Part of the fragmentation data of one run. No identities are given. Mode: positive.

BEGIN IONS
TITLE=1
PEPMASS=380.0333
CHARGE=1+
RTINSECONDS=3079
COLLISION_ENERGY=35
311.936 100
END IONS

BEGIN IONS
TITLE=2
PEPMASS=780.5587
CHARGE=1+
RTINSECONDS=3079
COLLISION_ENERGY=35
548.337 100
721.231 86
518.395 83
502.297 54
597.414 44
697.343 40
520.366 38
639.476 34
500.398 23
680.143 20
475.285 19
667.297 17
763.365 17
456.664 16
460.445 14
525.886 13
761.811 13
455.303 12
END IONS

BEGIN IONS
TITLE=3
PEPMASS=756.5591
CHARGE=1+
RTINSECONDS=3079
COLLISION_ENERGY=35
496.046 100
478.435 89
599.208 57
500.245 41
502.259 36
265.153 35
548.409 33
318.326 28
727.512 27
433.784 25
486.593 20
587.719 18
501.487 17
725.454 17
454.547 15
437.110 15
396.385 15
549.107 14
END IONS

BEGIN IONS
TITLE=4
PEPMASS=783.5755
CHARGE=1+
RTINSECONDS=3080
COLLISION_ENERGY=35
502.482 100
520.378 50
553.515 50
521.446 49
503.415 28
736.587 20
591.254 18
600.673 9
642.655 9
477.254 8
685.671 7
599.349 6
756.596 5
397.026 5
670.953 4
258.190 3
END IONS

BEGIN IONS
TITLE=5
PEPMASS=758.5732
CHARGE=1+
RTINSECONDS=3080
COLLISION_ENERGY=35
617.442 100
502.280 27
496.386 14
477.878 6
478.720 6
709.219 3
732.999 3
351.215 2
599.407 2
END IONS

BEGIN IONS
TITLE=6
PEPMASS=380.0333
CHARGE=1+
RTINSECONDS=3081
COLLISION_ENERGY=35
311.933 100
END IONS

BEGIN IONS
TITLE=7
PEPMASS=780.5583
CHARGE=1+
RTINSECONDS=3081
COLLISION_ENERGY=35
548.155 100
721.328 87
500.338 47
518.236 45
727.478 43
520.387 41
549.025 30
597.400 29
686.365 24
319.001 21
762.632 21
532.697 16
761.866 16
441.229 14
639.367 14
763.272 14
737.460 12
502.379 12
END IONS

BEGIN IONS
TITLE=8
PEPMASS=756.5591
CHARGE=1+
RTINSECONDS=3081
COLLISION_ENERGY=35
478.354 100
500.459 97
740.582 79
496.273 68
606.336 52
573.585 50
317.179 47
399.353 39
291.773 39
454.239 36
616.458 36
615.657 33
599.405 31
499.251 28
518.424 25
501.948 25
493.671 21
597.927 19
END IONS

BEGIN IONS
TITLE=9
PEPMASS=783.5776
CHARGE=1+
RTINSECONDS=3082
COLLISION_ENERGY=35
521.365 100
503.403 58
502.339 58
559.705 35
472.109 29
520.405 21
444.292 21
455.062 13
599.619 13
495.705 11
562.791 9
739.980 8
480.495 7
523.529 6
650.702 5
781.605 5
724.022 3
END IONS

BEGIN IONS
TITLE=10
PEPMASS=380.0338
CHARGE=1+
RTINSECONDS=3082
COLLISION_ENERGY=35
311.920 100
END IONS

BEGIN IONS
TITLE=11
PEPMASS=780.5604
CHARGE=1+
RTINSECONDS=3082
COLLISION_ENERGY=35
721.474 100
500.115 63
548.252 55
502.447 53
455.285 27
518.380 16
599.235 15
520.057 15
720.353 14
737.280 13
292.055 11
597.522 10
505.297 10
575.439 10
682.827 10
639.400 10
537.311 9
734.110 8
END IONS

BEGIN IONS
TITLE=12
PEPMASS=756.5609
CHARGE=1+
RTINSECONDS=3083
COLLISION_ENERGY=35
478.438 100
496.401 97
500.455 79
502.589 75
736.930 74
599.630 71
605.766 48
594.686 45
499.838 45
709.835 44
452.465 42
418.926 42
518.244 37
578.166 29
733.431 27
738.256 26
725.753 25
715.470 21
END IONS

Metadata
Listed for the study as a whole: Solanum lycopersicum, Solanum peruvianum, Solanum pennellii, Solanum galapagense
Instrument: LTQ-FT (Thermo Fisher Scientific)
Sample: cultivar: Furikoma; organism: Solanum lycopersicum; tissue: fruit
Study: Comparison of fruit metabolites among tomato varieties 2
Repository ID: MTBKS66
